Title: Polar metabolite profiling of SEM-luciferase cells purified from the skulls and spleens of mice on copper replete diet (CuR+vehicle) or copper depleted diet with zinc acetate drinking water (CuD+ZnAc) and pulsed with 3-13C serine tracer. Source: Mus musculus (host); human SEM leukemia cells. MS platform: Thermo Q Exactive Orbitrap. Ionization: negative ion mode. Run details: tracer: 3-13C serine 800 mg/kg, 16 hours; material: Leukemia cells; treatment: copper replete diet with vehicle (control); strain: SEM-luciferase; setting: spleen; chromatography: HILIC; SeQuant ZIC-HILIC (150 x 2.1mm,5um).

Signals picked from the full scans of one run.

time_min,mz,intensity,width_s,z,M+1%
9.28,87.009,4.1e7,9,-,-
9.28,128.036,2.7e7,6,-,-
9.32,277.944,2.1e7,17,1,9
9.32,132.030,7.2e6,8,-,-
9.35,130.023,8.4e6,11,-,-
9.37,426.023,8.4e7,16,1,16
9.37,117.019,2.4e7,14,1,5
9.37,192.023,1.4e7,25,-,-
9.37,346.057,1.2e7,15,1,22
9.37,85.030,1.1e7,7,1,5
9.39,101.025,2.0e7,20,-,-
9.39,99.009,1.6e7,11,1,5
9.39,106.996,1.2e7,6,-,-
9.41,87.009,5.6e7,11,1,3
9.41,128.036,2.7e7,17,-,-
9.41,426.057,6.4e6,14,-,-
9.41,425.004,4.2e6,15,-,-
9.43,191.020,2.1e8,25,-,-
9.43,147.030,2.0e8,24,1,5
9.43,606.076,8.1e7,15,1,22
9.43,409.044,6.7e7,14,1,15
9.43,391.034,5.5e7,18,1,14
9.43,209.031,4.4e7,23,1,7
9.43,302.534,3.2e7,15,2,26
9.43,111.009,3.0e7,28,1,6
9.43,427.055,2.6e7,14,1,15
9.43,165.041,1.8e7,25,1,6
9.43,408.048,1.6e7,15,-,-
9.43,390.037,1.5e7,17,-,-
9.43,85.030,1.1e7,13,-,-
9.43,419.069,9.5e6,17,1,15
9.43,83.014,4.9e6,28,1,8
9.43,89.025,4.9e6,38,-,-
9.45,129.020,1.7e8,25,1,5
9.45,383.048,2.6e7,21,1,15
9.45,401.059,2.3e7,18,1,13
9.45,106.996,1.2e7,9,-,-
9.45,94.981,1.1e7,8,-,-
9.45,341.074,6.7e6,32,1,14
9.45,361.019,5.0e6,10,1,18
9.55,106.996,1.2e7,9,-,-
9.56,78.959,1.6e7,6,-,-
9.56,105.019,5.3e6,13,-,-
9.58,127.004,8.6e6,29,-,-
9.58,539.068,5.5e6,14,1,25
9.60,347.041,7.2e7,14,1,15
9.60,141.015,9.5e6,17,-,-
9.62,488.060,1.6e7,11,1,23
9.62,99.009,1.2e7,18,-,-
9.64,281.032,6.4e7,13,1,8
9.64,94.981,9.2e6,8,-,-
9.66,140.012,2.7e8,17,-,-
9.66,128.036,2.4e7,8,-,-
9.66,173.017,6.5e6,15,-,-
9.66,303.014,5.6e6,14,-,-
9.68,75.009,1.2e7,17,1,3
9.72,163.025,2.3e7,16,1,6
9.72,207.015,1.9e7,17,1,7
9.72,105.019,1.2e7,20,-,-
9.74,219.979,4.7e6,22,-,-
9.76,96.970,5.2e7,5,-,-
9.79,406.032,5.0e6,15,-,-
9.79,445.018,4.1e6,10,1,18
9.81,237.989,2.8e7,14,1,3
9.81,407.029,1.9e7,15,1,13
9.81,423.024,7.4e6,13,1,14
9.81,245.972,5.1e6,22,1,8
9.83,425.039,7.5e6,16,1,13
9.87,96.970,9.4e7,5,-,-
9.87,153.997,6.5e7,46,-,-
9.87,194.947,2.6e7,14,-,-
9.87,176.936,2.2e7,14,-,-
9.89,128.036,2.3e7,25,-,-
9.89,322.045,5.4e6,13,1,14
9.91,96.970,1.0e8,16,-,-
10.01,134.018,1.2e7,6,-,-
10.01,333.028,1.0e7,14,1,13
10.02,179.056,3.1e7,16,1,8
10.02,351.039,4.9e6,15,1,15
10.06,133.014,3.0e8,14,-,-
10.06,115.004,3.0e7,15,1,5
10.06,275.022,3.0e7,10,1,10
10.06,349.023,1.2e7,23,-,-
10.08,274.026,7.6e6,10,-,-
10.12,78.959,7.8e6,13,-,-
10.14,317.033,4.4e6,15,1,10
10.16,445.054,3.3e7,14,1,15
10.16,173.009,1.8e7,28,1,8
10.18,153.997,6.6e7,12,-,-
10.18,101.025,6.2e6,16,-,-
10.22,128.036,1.9e7,23,-,-
10.27,94.981,1.1e7,27,-,-
10.27,127.004,4.9e6,52,-,-
10.37,423.024,1.5e8,14,1,14
10.39,135.030,2.3e8,21,1,5
10.39,207.015,5.0e7,18,1,7
10.39,422.027,3.6e7,14,-,-
10.45,94.981,1.1e7,13,-,-
10.47,282.021,9.5e6,15,2,20
10.47,147.030,8.3e6,16,-,-
10.49,565.050,4.4e7,14,1,19
10.56,261.949,1.6e7,17,1,7
10.58,625.938,4.2e6,16,1,32
10.60,263.476,7.0e7,15,2,27
10.60,128.036,1.7e7,7,-,-
10.60,264.475,8.0e6,15,2,20
10.60,284.979,7.5e6,13,2,30
10.62,78.959,5.6e6,15,-,-
10.64,505.990,1.0e8,15,1,16
10.64,527.959,6.1e7,15,1,32
10.64,426.023,3.1e7,14,1,17
10.64,402.996,2.3e7,15,1,11
10.64,516.974,1.0e7,12,2,51
10.64,105.019,7.1e6,15,-,-
10.64,528.460,6.4e6,10,1,27
10.64,362.052,5.4e6,15,1,12
10.64,545.969,3.9e6,16,-,-
10.66,363.039,1.5e7,16,1,12
10.66,134.048,9.6e6,21,1,11
10.66,392.905,5.5e6,15,1,17
10.68,163.025,8.3e6,18,-,-
10.70,101.025,4.8e6,57,-,-
10.72,132.030,1.2e7,12,1,6
10.72,96.970,1.2e7,8,-,-
10.72,175.036,1.1e7,13,1,7
10.91,153.997,8.0e7,43,-,-
10.93,118.999,1.4e7,12,1,4
10.93,94.981,1.1e7,66,-,-
10.97,96.970,8.3e6,6,-,-
11.01,184.986,6.6e6,16,-,-
11.01,140.012,4.3e6,23,-,-
11.04,96.970,7.5e6,10,-,-
11.08,402.012,7.6e6,14,1,12
11.18,198.004,1.6e7,55,1,8
11.18,88.988,1.1e7,5,-,-
11.18,267.036,6.1e6,15,1,8
11.22,313.005,3.9e6,19,1,9
11.28,209.031,1.4e7,16,1,7
11.30,165.041,2.4e7,16,1,6
11.35,128.036,1.5e7,16,-,-
11.35,307.012,6.3e6,12,1,11
11.37,88.988,1.1e8,5,1,2
11.37,220.940,1.1e7,10,1,4
11.45,106.996,2.3e7,46,-,-
11.51,611.148,7.5e6,13,1,28
11.51,166.975,5.6e6,13,1,3
11.55,96.960,1.3e7,7,-,-
11.55,409.044,7.9e6,22,1,15
11.61,96.960,1.4e7,8,-,-
11.66,123.009,7.3e6,6,1,6
11.68,154.015,4.2e7,15,1,7
11.68,128.036,1.4e7,17,-,-
11.68,216.015,1.4e7,15,1,8
11.68,124.017,6.1e6,14,1,7
11.68,125.025,5.3e6,15,1,6
11.74,94.981,1.0e7,5,-,-
11.74,391.034,7.4e6,25,1,14
11.74,212.990,3.9e6,15,1,14
11.76,191.020,1.7e8,17,1,7
11.76,442.018,8.8e6,14,1,20
11.76,294.994,4.6e6,16,-,-
11.78,111.009,1.1e7,27,1,8
11.80,251.962,1.8e7,14,2,24
11.80,94.981,9.6e6,24,-,-
11.80,402.996,7.7e6,14,1,12
11.82,482.963,3.4e7,14,1,11
11.82,504.932,2.2e7,14,1,25
11.88,110.991,7.3e6,9,-,-
11.89,153.997,3.1e8,9,-,-
11.89,363.036,4.8e6,12,1,18
11.95,155.993,2.2e7,8,-,-
11.97,108.000,7.8e6,8,-,-
11.97,338.990,6.3e6,20,1,8
12.01,197.987,1.0e9,19,1,7
12.01,123.999,6.5e7,20,1,7
12.01,213.982,3.5e7,21,1,7
12.01,110.991,1.6e7,10,1,7
12.01,152.989,1.2e7,19,-,-
12.01,122.991,1.0e7,17,1,5
12.01,136.994,7.6e6,17,-,-
12.01,198.986,5.6e6,17,-,-
12.01,151.994,4.7e6,17,-,-
12.03,153.997,5.1e8,15,1,6
12.03,106.996,1.2e8,19,-,-
12.05,108.992,5.9e6,20,1,9
12.05,138.986,4.5e6,22,-,-
12.09,197.997,5.7e6,14,-,-
12.13,128.036,1.2e7,5,-,-
12.17,94.981,9.5e6,3,-,-
12.17,111.009,5.9e6,7,-,-
12.18,129.020,1.8e7,22,1,6
12.18,173.009,1.6e7,20,1,6
12.18,481.979,1.1e7,14,1,11
12.18,251.470,8.9e6,15,2,24
12.18,503.947,4.8e6,15,1,26
12.28,128.036,1.3e7,50,-,-
12.44,94.981,1.1e7,107,-,-
12.50,135.030,5.2e6,84,-,-
12.55,172.026,4.3e6,21,1,8
12.57,198.005,2.3e7,64,1,8
12.57,116.983,1.9e7,23,1,4
12.57,216.015,1.7e7,32,1,8
12.87,347.027,2.1e7,16,1,13
12.87,189.005,1.6e7,15,1,7
12.87,543.954,9.2e6,15,1,29
12.87,521.985,8.1e6,14,1,15
12.87,271.473,5.2e6,16,2,27
13.04,106.996,5.1e6,6,-,-
13.10,128.036,1.1e7,112,-,-
13.20,127.004,6.9e6,18,1,6
13.61,320.063,9.3e7,13,1,15
13.61,302.053,3.9e7,14,1,14
13.61,159.528,5.1e6,13,2,13
13.61,216.052,4.7e6,13,1,10
13.63,240.052,7.0e6,13,1,12
13.63,289.021,4.9e6,19,1,13
13.78,106.996,4.2e6,57,-,-
13.84,129.020,4.8e6,54,-,-
14.02,347.027,6.2e6,19,1,14
14.27,135.030,5.0e6,41,-,-
14.29,173.105,5.1e6,23,-,-
14.88,135.030,4.7e6,28,-,-
15.13,213.982,9.1e6,40,-,-
15.17,135.030,4.8e6,147,-,-
15.33,410.961,9.4e7,22,1,17
15.35,153.997,2.1e7,28,1,6
15.35,128.036,8.5e6,18,-,-
16.03,153.997,1.4e7,61,-,-
16.15,363.978,5.7e6,19,1,14
16.38,94.981,9.3e6,13,-,-
16.48,94.981,8.9e6,5,1,1
17.09,94.981,8.6e6,8,-,-
17.27,94.981,8.4e6,7,-,-
